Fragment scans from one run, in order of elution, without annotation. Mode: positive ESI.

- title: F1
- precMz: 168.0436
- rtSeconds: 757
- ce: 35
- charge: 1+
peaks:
102.0224 [85%]
120.0328 [67%]
122.0120 [30%]
140.0041 [9%]
140.0226 [20%]
140.0345 [10%]
145.0095 [17%]
145.0279 [100%]
163.0202 [14%]
163.0385 [34%]
//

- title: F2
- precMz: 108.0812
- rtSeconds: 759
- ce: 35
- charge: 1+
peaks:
63.4680 [1%]
72.4133 [1%]
78.1176 [1%]
80.0670 [1%]
80.6086 [1%]
82.5590 [1%]
89.3568 [1%]
108.0812 [100%]
//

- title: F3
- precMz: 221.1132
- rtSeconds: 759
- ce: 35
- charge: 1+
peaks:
156.9809 [14%]
162.0994 [15%]
174.9847 [6%]
174.9917 [24%]
176.0558 [6%]
194.9405 [100%]
197.9593 [6%]
197.9746 [11%]
210.9998 [6%]
212.9510 [28%]
//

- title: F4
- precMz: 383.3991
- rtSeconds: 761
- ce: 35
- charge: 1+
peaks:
63.9995 [42%]
123.0556 [71%]
158.1320 [45%]
193.1332 [66%]
248.9474 [50%]
266.9572 [100%]
267.9590 [61%]
282.9355 [47%]
295.9530 [48%]
301.9812 [59%]
//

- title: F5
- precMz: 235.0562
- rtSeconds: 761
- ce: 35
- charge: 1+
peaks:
100.0248 [29%]
118.0352 [32%]
145.0345 [50%]
163.0453 [60%]
168.0506 [100%]
186.0614 [52%]
211.9651 [37%]
212.0404 [77%]
217.1752 [66%]
230.0510 [28%]
//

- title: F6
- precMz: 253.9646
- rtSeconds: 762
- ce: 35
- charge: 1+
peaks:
59.0382 [3%]
59.8904 [3%]
69.8910 [3%]
101.9400 [3%]
212.9384 [89%]
227.0234 [3%]
230.9489 [100%]
248.9467 [30%]
253.9645 [21%]
//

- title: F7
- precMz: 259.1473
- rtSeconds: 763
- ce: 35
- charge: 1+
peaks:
60.0816 [11%]
175.1115 [14%]
209.9680 [19%]
212.9614 [27%]
212.9763 [98%]
212.9876 [17%]
217.1586 [14%]
220.9066 [27%]
235.9931 [100%]
236.0173 [11%]
//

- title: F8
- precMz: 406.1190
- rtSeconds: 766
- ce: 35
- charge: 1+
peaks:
143.0191 [40%]
145.0345 [19%]
161.0297 [65%]
173.0295 [17%]
185.0297 [45%]
227.0400 [30%]
245.0507 [100%]
263.0610 [24%]
305.0718 [19%]
383.1022 [39%]
//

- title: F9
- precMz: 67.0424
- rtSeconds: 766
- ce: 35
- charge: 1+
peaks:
51.9791 [57%]
55.6819 [53%]
67.0424 [100%]
//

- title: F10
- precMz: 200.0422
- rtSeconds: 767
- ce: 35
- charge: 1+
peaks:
113.1077 [39%]
136.0000 [68%]
150.9766 [72%]
152.9743 [69%]
154.0102 [57%]
159.0160 [73%]
176.9515 [31%]
176.9807 [33%]
177.0264 [100%]
194.9875 [94%]
//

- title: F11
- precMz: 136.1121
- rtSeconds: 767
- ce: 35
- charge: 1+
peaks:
121.0888 [2%]
136.1122 [100%]
//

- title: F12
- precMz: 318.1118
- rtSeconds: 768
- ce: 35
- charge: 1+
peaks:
248.0439 [36%]
254.0334 [26%]
270.0648 [18%]
271.9930 [27%]
272.0442 [17%]
272.0809 [17%]
288.0759 [17%]
290.0909 [75%]
295.0961 [63%]
313.1069 [100%]
//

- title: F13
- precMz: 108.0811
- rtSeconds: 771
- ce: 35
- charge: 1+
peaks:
67.0550 [2%]
108.0812 [100%]
//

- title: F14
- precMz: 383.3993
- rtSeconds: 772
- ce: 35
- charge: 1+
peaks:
86.8743 [49%]
143.0190 [56%]
193.1339 [97%]
245.0518 [77%]
266.9572 [100%]
282.9353 [89%]
308.9365 [50%]
310.8750 [54%]
//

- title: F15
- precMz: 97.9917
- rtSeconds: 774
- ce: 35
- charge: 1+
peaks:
56.9656 [100%]
//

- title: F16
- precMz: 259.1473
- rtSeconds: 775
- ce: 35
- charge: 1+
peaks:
127.9955 [15%]
212.9625 [22%]
212.9764 [97%]
212.9871 [16%]
217.1588 [16%]
220.9054 [35%]
220.9175 [21%]
230.9870 [18%]
231.1746 [16%]
235.9928 [100%]
//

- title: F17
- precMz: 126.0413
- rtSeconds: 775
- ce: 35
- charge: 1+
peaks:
84.0452 [22%]
85.0515 [50%]
101.0257 [71%]
102.0224 [100%]
102.9382 [26%]
103.0258 [80%]
119.0358 [37%]
120.0330 [65%]
121.0155 [50%]
121.0363 [66%]
//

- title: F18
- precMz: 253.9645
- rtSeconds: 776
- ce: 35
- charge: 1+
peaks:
171.8138 [3%]
191.8287 [4%]
212.9384 [100%]
213.0001 [4%]
230.9490 [100%]
246.9231 [3%]
248.9469 [28%]
253.9660 [10%]
//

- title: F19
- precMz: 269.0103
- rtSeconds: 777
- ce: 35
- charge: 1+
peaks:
128.9539 [30%]
134.9991 [23%]
153.0096 [27%]
158.0151 [52%]
176.0259 [83%]
181.0312 [19%]
199.0415 [18%]
214.9196 [26%]
214.9325 [100%]
245.9695 [26%]
//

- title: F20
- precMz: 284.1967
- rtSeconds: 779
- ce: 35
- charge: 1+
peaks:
128.9541 [31%]
193.1337 [39%]
208.9672 [39%]
227.0199 [32%]
239.1391 [100%]
//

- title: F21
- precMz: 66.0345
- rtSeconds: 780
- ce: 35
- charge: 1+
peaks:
50.7190 [3%]
62.7490 [2%]
66.0346 [100%]
//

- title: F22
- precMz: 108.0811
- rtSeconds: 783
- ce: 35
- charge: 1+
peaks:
51.8979 [1%]
58.0480 [1%]
63.0746 [1%]
78.0843 [1%]
108.0811 [100%]
//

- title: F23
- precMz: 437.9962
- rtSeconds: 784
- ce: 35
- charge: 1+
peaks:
59.0855 [31%]
89.0602 [43%]
113.0053 [30%]
135.1520 [33%]
141.0626 [31%]
274.9593 [100%]
326.8854 [56%]
330.9089 [45%]
379.4165 [34%]
380.7829 [35%]
//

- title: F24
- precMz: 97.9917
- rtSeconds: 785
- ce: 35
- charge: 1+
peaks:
56.9656 [100%]
//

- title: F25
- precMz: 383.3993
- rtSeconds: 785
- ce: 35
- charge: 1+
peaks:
78.0969 [33%]
121.9460 [29%]
195.0958 [29%]
247.9466 [30%]
248.9468 [52%]
266.9573 [100%]
270.2888 [30%]
282.9344 [40%]
284.9319 [32%]
308.9350 [62%]
//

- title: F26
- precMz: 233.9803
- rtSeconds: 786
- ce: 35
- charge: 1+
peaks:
156.9745 [13%]
174.9853 [17%]
178.1225 [14%]
182.9979 [18%]
192.9541 [32%]
210.9646 [100%]
210.9851 [59%]
228.9749 [13%]
228.9951 [64%]
233.9803 [12%]
//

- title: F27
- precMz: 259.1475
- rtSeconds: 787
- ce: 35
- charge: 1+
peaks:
209.9680 [13%]
212.9601 [22%]
212.9765 [100%]
212.9882 [13%]
217.1591 [14%]
220.0340 [33%]
235.9593 [10%]
235.9796 [13%]
235.9923 [77%]
236.0049 [11%]
//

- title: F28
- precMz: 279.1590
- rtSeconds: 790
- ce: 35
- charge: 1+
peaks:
149.0233 [74%]
212.9378 [9%]
230.9489 [14%]
232.9691 [9%]
250.9801 [100%]
252.9305 [68%]
255.9795 [9%]
268.9905 [10%]
273.9627 [12%]
273.9957 [11%]
//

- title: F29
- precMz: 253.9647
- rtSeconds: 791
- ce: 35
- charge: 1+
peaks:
65.9413 [2%]
66.0432 [3%]
143.0128 [2%]
212.9384 [93%]
219.2116 [2%]
227.0081 [3%]
230.9488 [100%]
248.9466 [22%]
251.0511 [2%]
253.9666 [14%]
//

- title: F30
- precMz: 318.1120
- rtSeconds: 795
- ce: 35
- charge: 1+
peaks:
216.1844 [29%]
248.0442 [43%]
254.0332 [29%]
270.0648 [27%]
272.0440 [18%]
288.0757 [16%]
290.0907 [72%]
295.0960 [71%]
313.1066 [100%]
318.1122 [21%]
//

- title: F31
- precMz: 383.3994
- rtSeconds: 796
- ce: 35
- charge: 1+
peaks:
60.9632 [21%]
193.1342 [36%]
248.9464 [42%]
266.9581 [100%]
282.9340 [32%]
301.9984 [42%]
308.9355 [31%]
312.9078 [24%]
313.1750 [29%]
313.1971 [26%]
//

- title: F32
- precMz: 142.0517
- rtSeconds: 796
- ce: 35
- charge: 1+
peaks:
73.9403 [17%]
96.0532 [26%]
116.1572 [17%]
119.0360 [18%]
136.9963 [100%]
//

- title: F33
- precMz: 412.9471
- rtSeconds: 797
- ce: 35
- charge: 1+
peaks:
208.9670 [67%]
219.0439 [50%]
227.0506 [73%]
231.9831 [50%]
252.9780 [100%]
275.9935 [79%]
293.9596 [51%]
310.1089 [53%]
334.9131 [52%]
342.8642 [56%]
//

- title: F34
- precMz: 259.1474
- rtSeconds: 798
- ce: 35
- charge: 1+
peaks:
194.9516 [13%]
209.9675 [16%]
212.9619 [19%]
212.9765 [100%]
212.9887 [28%]
217.1585 [20%]
220.9208 [39%]
231.1742 [14%]
235.9924 [88%]
236.0048 [24%]
//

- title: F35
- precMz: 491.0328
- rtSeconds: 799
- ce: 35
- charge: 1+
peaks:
136.0619 [54%]
178.0723 [10%]
216.8544 [17%]
256.0078 [7%]
274.0189 [8%]
353.9848 [9%]
388.0507 [17%]
450.0056 [15%]
468.0168 [100%]
491.0341 [12%]
//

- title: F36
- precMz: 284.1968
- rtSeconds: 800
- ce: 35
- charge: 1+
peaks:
55.0735 [32%]
58.9764 [30%]
89.8898 [28%]
128.9537 [41%]
130.9574 [29%]
135.0810 [29%]
204.8652 [34%]
208.9677 [33%]
218.0862 [35%]
239.1386 [100%]
//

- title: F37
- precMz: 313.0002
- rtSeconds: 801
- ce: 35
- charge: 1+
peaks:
91.0548 [100%]
149.0236 [31%]
153.0097 [14%]
158.0146 [17%]
176.0260 [32%]
193.1339 [16%]
271.9302 [17%]
286.9070 [42%]
289.9399 [35%]
304.9169 [44%]
//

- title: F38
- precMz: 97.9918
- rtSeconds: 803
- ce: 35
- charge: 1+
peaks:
56.9656 [100%]
//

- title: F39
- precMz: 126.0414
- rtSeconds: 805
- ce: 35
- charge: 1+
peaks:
68.9121 [20%]
84.9276 [34%]
85.0515 [57%]
101.0256 [54%]
102.0223 [100%]
103.0256 [58%]
119.0358 [59%]
120.0327 [67%]
121.0153 [66%]
121.0362 [28%]
//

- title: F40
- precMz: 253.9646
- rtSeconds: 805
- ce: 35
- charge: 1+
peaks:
66.0363 [3%]
85.9669 [3%]
199.9873 [3%]
212.9383 [95%]
220.9478 [3%]
230.9490 [100%]
248.9468 [29%]
253.9651 [20%]
//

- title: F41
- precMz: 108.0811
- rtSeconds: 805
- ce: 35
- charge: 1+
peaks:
80.0499 [2%]
96.9706 [2%]
108.0812 [100%]
//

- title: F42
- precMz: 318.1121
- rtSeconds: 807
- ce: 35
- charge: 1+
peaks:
215.1650 [24%]
248.0436 [48%]
254.0331 [25%]
270.0639 [21%]
272.0438 [15%]
288.0745 [16%]
290.0906 [73%]
295.0958 [68%]
313.1064 [100%]
318.1127 [15%]
//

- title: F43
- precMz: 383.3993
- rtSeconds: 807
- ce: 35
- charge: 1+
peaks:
61.0217 [29%]
173.8918 [26%]
183.9492 [26%]
193.1344 [45%]
248.9465 [53%]
266.9572 [100%]
317.3491 [29%]
//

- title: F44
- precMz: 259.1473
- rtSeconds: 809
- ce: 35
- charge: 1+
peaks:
72.0206 [11%]
72.0894 [10%]
209.9678 [17%]
212.9629 [18%]
212.9761 [100%]
212.9879 [24%]
217.1586 [22%]
220.1991 [41%]
235.9920 [86%]
236.0042 [15%]
//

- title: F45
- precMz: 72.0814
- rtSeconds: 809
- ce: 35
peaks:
55.0551 [20%]
56.0503 [1%]
57.0581 [6%]
72.0815 [100%]
//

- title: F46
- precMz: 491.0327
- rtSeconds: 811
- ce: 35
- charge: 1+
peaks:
136.0619 [57%]
178.0726 [11%]
256.0079 [7%]
274.0183 [11%]
353.9850 [9%]
370.0406 [6%]
388.0506 [21%]
450.0053 [17%]
468.0168 [100%]
491.0325 [8%]
//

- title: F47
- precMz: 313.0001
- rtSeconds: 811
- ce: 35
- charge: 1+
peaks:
91.0548 [100%]
149.0236 [30%]
158.0154 [20%]
176.0257 [34%]
271.9305 [21%]
282.9354 [10%]
286.9070 [51%]
286.9226 [11%]
289.9405 [35%]
304.9174 [45%]
//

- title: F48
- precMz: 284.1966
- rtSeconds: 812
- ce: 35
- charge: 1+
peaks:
193.1330 [50%]
199.9863 [80%]
239.1392 [100%]
//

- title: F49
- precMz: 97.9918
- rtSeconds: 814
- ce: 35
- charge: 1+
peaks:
56.9656 [100%]
//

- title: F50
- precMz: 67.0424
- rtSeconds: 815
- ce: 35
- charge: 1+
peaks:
58.3653 [64%]
67.0424 [100%]
//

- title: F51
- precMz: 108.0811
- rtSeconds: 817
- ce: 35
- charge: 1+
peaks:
53.0451 [1%]
57.0771 [1%]
68.8902 [2%]
68.9231 [2%]
78.0737 [2%]
108.0811 [100%]
//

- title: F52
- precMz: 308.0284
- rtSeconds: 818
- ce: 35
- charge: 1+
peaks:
185.0295 [53%]
203.0400 [35%]
206.9809 [89%]
214.9715 [59%]
224.9914 [100%]
267.0017 [22%]
285.0124 [66%]
285.0362 [46%]
303.0238 [31%]
308.0291 [42%]
//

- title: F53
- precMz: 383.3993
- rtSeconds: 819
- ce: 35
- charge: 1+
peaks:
193.1335 [56%]
222.0729 [97%]
248.9465 [60%]
266.9576 [100%]
273.0999 [38%]
282.9349 [50%]
290.9276 [67%]
337.0210 [49%]
355.0322 [40%]
379.0361 [43%]
//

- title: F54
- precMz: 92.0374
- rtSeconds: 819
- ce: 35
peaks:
52.0190 [100%]
53.9484 [7%]
65.0267 [25%]
68.9812 [8%]
92.0374 [14%]
//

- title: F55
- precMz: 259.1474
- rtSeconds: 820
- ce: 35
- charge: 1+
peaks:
124.9192 [12%]
209.9686 [16%]
212.9616 [27%]
212.9763 [100%]
212.9889 [35%]
213.1641 [14%]
217.1590 [14%]
220.9157 [25%]
235.9923 [95%]
236.0043 [15%]
//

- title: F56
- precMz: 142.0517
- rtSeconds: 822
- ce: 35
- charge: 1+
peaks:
67.9695 [12%]
68.8834 [19%]
68.9022 [15%]
68.9413 [13%]
74.9217 [19%]
96.0531 [20%]
107.9400 [15%]
136.9967 [100%]
//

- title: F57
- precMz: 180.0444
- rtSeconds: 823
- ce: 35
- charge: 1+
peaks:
116.9886 [3%]
134.9990 [78%]
153.0096 [100%]
158.0150 [33%]
176.0256 [50%]
//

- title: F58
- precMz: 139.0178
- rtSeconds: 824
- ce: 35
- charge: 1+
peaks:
54.9421 [7%]
56.9656 [100%]
77.9577 [7%]
78.9090 [8%]
85.9016 [8%]
97.9917 [16%]
116.0022 [11%]
134.0126 [10%]
//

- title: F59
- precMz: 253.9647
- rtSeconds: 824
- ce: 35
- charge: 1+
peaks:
78.0751 [3%]
128.0536 [3%]
171.8556 [3%]
212.9384 [94%]
219.8930 [12%]
230.9488 [100%]
233.0616 [3%]
238.2121 [3%]
248.9464 [25%]
253.9643 [17%]
//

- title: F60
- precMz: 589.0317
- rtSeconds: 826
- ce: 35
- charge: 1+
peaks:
97.0290 [21%]
200.9326 [19%]
236.9410 [29%]
254.9514 [27%]
312.9472 [18%]
314.9507 [18%]
330.9577 [69%]
332.9618 [19%]
426.9917 [54%]
444.9894 [100%]
//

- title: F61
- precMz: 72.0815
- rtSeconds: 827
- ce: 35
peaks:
53.0394 [1%]
55.0550 [21%]
56.0503 [1%]
57.0581 [7%]
72.0815 [100%]
//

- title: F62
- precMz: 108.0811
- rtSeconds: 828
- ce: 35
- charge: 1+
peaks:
65.0025 [2%]
68.9859 [2%]
73.8956 [1%]
82.0586 [1%]
93.0579 [2%]
99.9237 [1%]
108.0812 [100%]
//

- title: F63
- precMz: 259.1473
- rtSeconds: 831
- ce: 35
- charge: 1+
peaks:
189.1635 [16%]
212.9614 [24%]
212.9763 [100%]
212.9885 [42%]
217.1582 [19%]
220.9162 [15%]
220.9282 [26%]
235.9922 [89%]
236.0039 [15%]
242.0959 [36%]
//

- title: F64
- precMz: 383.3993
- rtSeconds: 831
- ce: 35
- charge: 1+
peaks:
68.0164 [39%]
68.9487 [60%]
128.1186 [44%]
193.1335 [76%]
248.9481 [50%]
266.9583 [100%]
267.9583 [50%]
275.1902 [38%]
290.9246 [56%]
308.9341 [61%]
//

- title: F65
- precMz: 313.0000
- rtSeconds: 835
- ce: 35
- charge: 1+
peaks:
91.0547 [100%]
149.0235 [29%]
158.0148 [16%]
176.0254 [44%]
220.7883 [20%]
220.8005 [19%]
286.9071 [47%]
289.9409 [45%]
304.9172 [61%]
307.9386 [17%]
//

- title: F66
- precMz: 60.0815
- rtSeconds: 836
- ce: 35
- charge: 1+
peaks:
53.0029 [2%]
53.9982 [3%]
60.0815 [100%]
//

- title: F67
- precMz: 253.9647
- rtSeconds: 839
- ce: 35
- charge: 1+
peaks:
88.0757 [3%]
95.0860 [2%]
101.0180 [3%]
147.1483 [3%]
182.9817 [3%]
212.9383 [95%]
218.1556 [2%]
230.9488 [100%]
248.9465 [19%]
253.9652 [17%]
//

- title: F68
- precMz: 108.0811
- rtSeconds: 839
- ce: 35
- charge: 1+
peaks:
90.0015 [2%]
95.9873 [1%]
108.0811 [100%]
//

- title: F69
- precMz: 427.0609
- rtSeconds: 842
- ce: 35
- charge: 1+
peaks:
97.0287 [6%]
266.9582 [2%]
272.0030 [29%]
290.0132 [100%]
308.0238 [13%]
313.0287 [7%]
324.3264 [5%]
332.0235 [2%]
404.0448 [12%]
422.0555 [30%]
//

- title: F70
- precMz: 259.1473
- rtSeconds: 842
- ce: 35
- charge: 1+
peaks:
58.0659 [16%]
183.0223 [42%]
209.9681 [21%]
212.9610 [23%]
212.9762 [80%]
212.9886 [32%]
235.9924 [66%]
236.0043 [15%]
242.0956 [100%]
253.9690 [15%]
//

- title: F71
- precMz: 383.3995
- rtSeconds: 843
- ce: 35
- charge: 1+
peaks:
193.1337 [66%]
266.9572 [100%]
290.9262 [73%]
307.9398 [37%]
332.2344 [35%]
350.2552 [35%]
//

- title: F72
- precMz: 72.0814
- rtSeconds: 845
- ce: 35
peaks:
55.0550 [19%]
56.0503 [1%]
57.0581 [6%]
72.0815 [100%]
//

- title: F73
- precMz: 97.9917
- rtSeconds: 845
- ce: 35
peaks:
56.9656 [100%]
//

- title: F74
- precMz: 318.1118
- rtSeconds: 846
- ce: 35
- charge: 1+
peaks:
248.0441 [49%]
254.0333 [20%]
270.0645 [18%]
272.0433 [21%]
272.0804 [17%]
288.0745 [21%]
290.0907 [88%]
295.0958 [77%]
313.1064 [100%]
318.1119 [16%]
//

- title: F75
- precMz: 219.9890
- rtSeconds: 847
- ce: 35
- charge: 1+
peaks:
152.9650 [5%]
161.0961 [100%]
170.9757 [14%]
178.9627 [8%]
194.9404 [4%]
196.9527 [3%]
196.9735 [22%]
203.1070 [9%]
214.9629 [6%]
219.9893 [3%]
//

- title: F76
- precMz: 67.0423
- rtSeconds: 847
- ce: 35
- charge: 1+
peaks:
62.1671 [54%]
67.0423 [100%]
//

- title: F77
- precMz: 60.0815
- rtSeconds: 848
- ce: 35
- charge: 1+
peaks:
53.0030 [5%]
53.9982 [2%]
60.0815 [100%]
//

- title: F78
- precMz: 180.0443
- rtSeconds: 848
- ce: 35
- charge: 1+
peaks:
99.9711 [23%]
117.9815 [35%]
134.9992 [14%]
135.9919 [83%]
135.9999 [78%]
153.0096 [20%]
154.0026 [18%]
154.0102 [100%]
159.0160 [33%]
177.0264 [51%]
//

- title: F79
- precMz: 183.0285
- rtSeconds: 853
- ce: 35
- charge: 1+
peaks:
110.0716 [12%]
118.9862 [3%]
135.9919 [3%]
135.9998 [3%]
136.9964 [74%]
154.0103 [7%]
155.0069 [100%]
160.0124 [31%]
166.1337 [6%]
178.0228 [51%]
//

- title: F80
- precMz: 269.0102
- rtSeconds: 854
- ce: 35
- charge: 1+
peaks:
61.9764 [6%]
67.0475 [6%]
68.9666 [7%]
128.9538 [17%]
134.9991 [11%]
153.0097 [18%]
158.0151 [23%]
176.0256 [48%]
181.0316 [9%]
214.0810 [100%]
//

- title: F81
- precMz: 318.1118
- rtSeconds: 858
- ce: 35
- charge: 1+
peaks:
248.0434 [39%]
254.0332 [21%]
270.0648 [18%]
272.0433 [20%]
272.0801 [16%]
288.0748 [19%]
290.0901 [63%]
294.9379 [16%]
295.0959 [69%]
313.1064 [100%]
//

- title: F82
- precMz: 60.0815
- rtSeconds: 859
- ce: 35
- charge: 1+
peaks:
53.0030 [4%]
60.0815 [100%]
//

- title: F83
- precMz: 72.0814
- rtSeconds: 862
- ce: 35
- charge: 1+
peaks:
55.0550 [21%]
56.0502 [1%]
57.0581 [7%]
72.0815 [100%]
//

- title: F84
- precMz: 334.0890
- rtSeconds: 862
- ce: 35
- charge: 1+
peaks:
259.9385 [8%]
282.9549 [16%]
286.0417 [9%]
288.0575 [100%]
288.9318 [7%]
301.9970 [12%]
306.0683 [82%]
310.9117 [39%]
328.9607 [8%]
329.0827 [9%]
//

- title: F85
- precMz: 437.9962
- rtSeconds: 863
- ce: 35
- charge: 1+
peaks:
218.1348 [36%]
227.0822 [43%]
239.1482 [42%]
274.9597 [100%]
293.8323 [39%]
297.3248 [38%]
314.9091 [41%]
316.6601 [44%]
396.2260 [40%]
//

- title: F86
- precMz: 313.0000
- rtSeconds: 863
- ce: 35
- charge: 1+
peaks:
91.0548 [100%]
149.0235 [25%]
153.0095 [17%]
158.0147 [16%]
176.0255 [33%]
193.1339 [13%]
273.7267 [12%]
286.9060 [45%]
289.9402 [29%]
304.9171 [50%]
//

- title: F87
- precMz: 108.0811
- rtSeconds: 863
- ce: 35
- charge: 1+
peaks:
53.0287 [2%]
68.9962 [2%]
69.0155 [2%]
74.9554 [2%]
74.9953 [2%]
75.0078 [2%]
108.0812 [100%]
//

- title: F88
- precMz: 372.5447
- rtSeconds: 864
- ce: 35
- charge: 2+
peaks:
59.3005 [5%]
97.0289 [19%]
123.0555 [100%]
124.0589 [5%]
136.0619 [72%]
227.0621 [6%]
269.2666 [9%]
320.8821 [10%]
346.8850 [5%]
508.0052 [17%]
//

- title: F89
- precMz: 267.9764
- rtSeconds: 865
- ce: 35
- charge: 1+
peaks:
69.0512 [27%]
136.0620 [62%]
151.0383 [27%]
174.9915 [30%]
180.9479 [28%]
198.9586 [86%]
216.9692 [31%]
219.8972 [100%]
228.8361 [26%]
262.9300 [70%]
//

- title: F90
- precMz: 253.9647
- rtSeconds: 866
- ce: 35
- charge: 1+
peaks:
69.1009 [3%]
75.0672 [3%]
81.8874 [3%]
127.1697 [3%]
197.2126 [3%]
212.9383 [86%]
216.8489 [22%]
230.9490 [100%]
248.9465 [16%]
253.9645 [16%]
//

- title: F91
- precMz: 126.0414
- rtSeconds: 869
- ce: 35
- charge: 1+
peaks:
75.0547 [29%]
84.0563 [47%]
85.0515 [91%]
101.0254 [58%]
102.0223 [100%]
102.9378 [28%]
103.0257 [67%]
120.0328 [81%]
121.0154 [72%]
121.0363 [72%]
//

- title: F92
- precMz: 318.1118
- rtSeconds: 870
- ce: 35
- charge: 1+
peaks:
230.0332 [13%]
248.0435 [47%]
254.0334 [22%]
270.0645 [18%]
272.0797 [15%]
288.0749 [13%]
290.0905 [69%]
294.9374 [15%]
295.0961 [53%]
313.1064 [100%]
//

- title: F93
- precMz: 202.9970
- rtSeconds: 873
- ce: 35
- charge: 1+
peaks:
82.0144 [8%]
100.0247 [82%]
118.0352 [53%]
128.9536 [64%]
144.9276 [7%]
161.0959 [13%]
179.9812 [49%]
179.9908 [12%]
197.9917 [100%]
202.9973 [9%]
//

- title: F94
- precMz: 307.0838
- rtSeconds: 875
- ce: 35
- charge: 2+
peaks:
76.0399 [20%]
84.0450 [100%]
130.0501 [96%]
177.0329 [22%]
179.0485 [15%]
231.0436 [19%]
235.0204 [14%]
254.9283 [14%]
307.0820 [13%]
355.0741 [22%]
//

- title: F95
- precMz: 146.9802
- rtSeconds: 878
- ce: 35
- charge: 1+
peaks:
62.0289 [4%]
64.9279 [13%]
123.9645 [100%]
146.9807 [10%]
//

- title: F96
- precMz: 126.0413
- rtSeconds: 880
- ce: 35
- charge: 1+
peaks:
71.9405 [25%]
75.0345 [26%]
85.0514 [100%]
101.0256 [87%]
102.0222 [62%]
103.0257 [69%]
119.0361 [38%]
120.0327 [51%]
121.0151 [46%]
121.0361 [55%]
//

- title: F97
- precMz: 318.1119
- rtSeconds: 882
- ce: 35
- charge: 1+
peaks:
216.0533 [38%]
248.0438 [47%]
254.0323 [21%]
270.0644 [16%]
288.0747 [15%]
289.9242 [29%]
290.0905 [75%]
295.0956 [70%]
313.1064 [100%]
318.1118 [16%]
//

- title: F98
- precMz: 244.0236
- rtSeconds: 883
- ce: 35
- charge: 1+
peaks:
60.0815 [73%]
100.0248 [34%]
118.0351 [28%]
143.0274 [74%]
153.0116 [52%]
179.9811 [46%]
185.0379 [62%]
197.9917 [100%]
202.9973 [19%]
221.0077 [20%]
//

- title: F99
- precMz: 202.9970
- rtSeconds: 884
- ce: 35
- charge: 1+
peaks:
82.0144 [8%]
100.0248 [78%]
118.0351 [56%]
123.0403 [5%]
128.9537 [7%]
141.0508 [3%]
161.0961 [4%]
179.9811 [59%]
197.9917 [100%]
202.9972 [9%]
//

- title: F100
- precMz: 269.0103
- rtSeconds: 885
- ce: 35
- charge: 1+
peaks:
75.0061 [18%]
123.8694 [18%]
128.9538 [31%]
134.9988 [35%]
153.0099 [21%]
158.0150 [41%]
176.0255 [100%]
199.0412 [24%]
217.1705 [85%]
217.1832 [48%]
//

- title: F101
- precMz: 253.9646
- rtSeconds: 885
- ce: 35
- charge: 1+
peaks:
68.9460 [7%]
135.1044 [7%]
178.1444 [6%]
212.9382 [79%]
222.2052 [7%]
224.8430 [12%]
230.9490 [100%]
242.8351 [7%]
248.9467 [21%]
253.9641 [21%]
//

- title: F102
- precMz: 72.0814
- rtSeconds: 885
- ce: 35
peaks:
55.0550 [18%]
57.0581 [7%]
72.0814 [100%]
//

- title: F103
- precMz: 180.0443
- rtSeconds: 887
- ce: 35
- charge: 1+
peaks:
56.9656 [66%]
97.9919 [22%]
100.0248 [13%]
116.0021 [52%]
134.0125 [100%]
134.9991 [12%]
152.0231 [22%]
153.0091 [15%]
157.0285 [16%]
174.9847 [44%]
//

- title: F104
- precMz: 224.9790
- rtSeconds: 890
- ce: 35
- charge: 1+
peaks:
96.0813 [18%]
134.9990 [21%]
153.0095 [20%]
158.0149 [27%]
176.0254 [35%]
178.9471 [35%]
196.9577 [42%]
201.9631 [100%]
208.1808 [17%]
219.9737 [55%]
//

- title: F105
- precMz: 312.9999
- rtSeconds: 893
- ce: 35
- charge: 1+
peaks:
74.9124 [17%]
74.9524 [16%]
91.0547 [100%]
149.0236 [45%]
158.0149 [23%]
176.0254 [28%]
218.7697 [61%]
286.9066 [25%]
289.9408 [22%]
304.9168 [39%]
//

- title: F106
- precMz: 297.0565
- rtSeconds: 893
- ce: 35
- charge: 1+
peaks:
135.0504 [57%]
140.0555 [63%]
145.0345 [54%]
168.0507 [58%]
184.0453 [100%]
189.0248 [52%]
256.0308 [60%]
273.9628 [65%]
274.0404 [79%]
288.9399 [97%]
//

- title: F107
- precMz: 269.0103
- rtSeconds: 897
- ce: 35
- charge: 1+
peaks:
69.0122 [22%]
128.9537 [93%]
134.9990 [52%]
153.0098 [51%]
158.0149 [68%]
160.0286 [29%]
176.0255 [100%]
181.0310 [28%]
199.0413 [30%]
256.2782 [24%]
//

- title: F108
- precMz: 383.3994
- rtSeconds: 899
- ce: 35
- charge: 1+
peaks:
81.9311 [61%]
135.8983 [64%]
193.1336 [57%]
266.9567 [94%]
282.9352 [58%]
290.9280 [100%]
310.9058 [80%]
316.8752 [71%]
321.1779 [53%]
346.9332 [53%]
//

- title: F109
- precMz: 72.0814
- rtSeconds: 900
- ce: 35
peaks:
55.0550 [21%]
56.0503 [1%]
57.0581 [6%]
72.0815 [100%]
//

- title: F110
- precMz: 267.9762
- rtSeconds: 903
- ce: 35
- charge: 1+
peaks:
69.0491 [42%]
84.0182 [57%]
136.0618 [100%]
139.1232 [73%]
166.0112 [48%]
174.9912 [67%]
177.9314 [46%]
200.1749 [56%]
202.9222 [51%]
//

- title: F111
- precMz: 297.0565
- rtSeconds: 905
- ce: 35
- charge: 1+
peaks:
117.0399 [32%]
184.0454 [60%]
212.0406 [33%]
216.9957 [60%]
244.8929 [32%]
268.9551 [33%]
270.9290 [45%]
273.9629 [63%]
274.0408 [43%]
288.9394 [100%]
//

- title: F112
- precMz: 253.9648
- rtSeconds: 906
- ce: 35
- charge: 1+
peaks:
59.0615 [2%]
83.9087 [2%]
107.1172 [3%]
111.9027 [2%]
199.8888 [2%]
212.9383 [92%]
227.0262 [3%]
230.9490 [100%]
248.9483 [14%]
253.9647 [16%]
//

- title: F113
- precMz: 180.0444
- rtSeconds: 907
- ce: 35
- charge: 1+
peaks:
116.9885 [3%]
134.9989 [80%]
153.0094 [100%]
158.0149 [31%]
176.0255 [49%]
//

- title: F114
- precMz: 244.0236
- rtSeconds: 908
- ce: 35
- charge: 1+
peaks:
60.0816 [100%]
143.0274 [100%]
153.0117 [65%]
179.9810 [26%]
185.0381 [84%]
197.0624 [18%]
197.9921 [68%]
215.9564 [16%]
226.1802 [20%]
233.9672 [18%]
//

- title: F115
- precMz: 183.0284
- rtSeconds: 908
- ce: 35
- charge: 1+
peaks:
110.0717 [8%]
118.9861 [3%]
135.9918 [3%]
135.9998 [4%]
136.9965 [76%]
154.0104 [4%]
155.0069 [100%]
160.0124 [33%]
166.1342 [4%]
178.0229 [47%]
//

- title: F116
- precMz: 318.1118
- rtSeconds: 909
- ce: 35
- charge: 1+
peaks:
230.0335 [15%]
248.0438 [39%]
254.0330 [21%]
270.0643 [16%]
272.0792 [18%]
288.0749 [16%]
290.0905 [73%]
294.9369 [30%]
295.0958 [70%]
313.1064 [100%]
//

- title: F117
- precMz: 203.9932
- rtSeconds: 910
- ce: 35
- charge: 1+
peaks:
136.9500 [8%]
136.9879 [7%]
154.9981 [100%]
160.0035 [4%]
162.9291 [6%]
173.0088 [29%]
178.0141 [69%]
180.9398 [4%]
198.9939 [4%]
201.0298 [4%]
//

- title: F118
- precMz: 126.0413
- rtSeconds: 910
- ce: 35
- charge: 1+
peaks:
84.9277 [57%]
85.0515 [89%]
101.0257 [62%]
102.0224 [100%]
103.0256 [85%]
109.0764 [41%]
120.0328 [94%]
121.0152 [66%]
121.0360 [48%]
126.0418 [29%]
//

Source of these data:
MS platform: Q Exactive
Sample: material: standard mix of compounds in water; run type: standard; method: HILIC positive mode DDA; sample source: Standards; chromatography: HILIC; SeQuant ZIC- pHILIC (150 x 2.1mm,5um)
Dataset: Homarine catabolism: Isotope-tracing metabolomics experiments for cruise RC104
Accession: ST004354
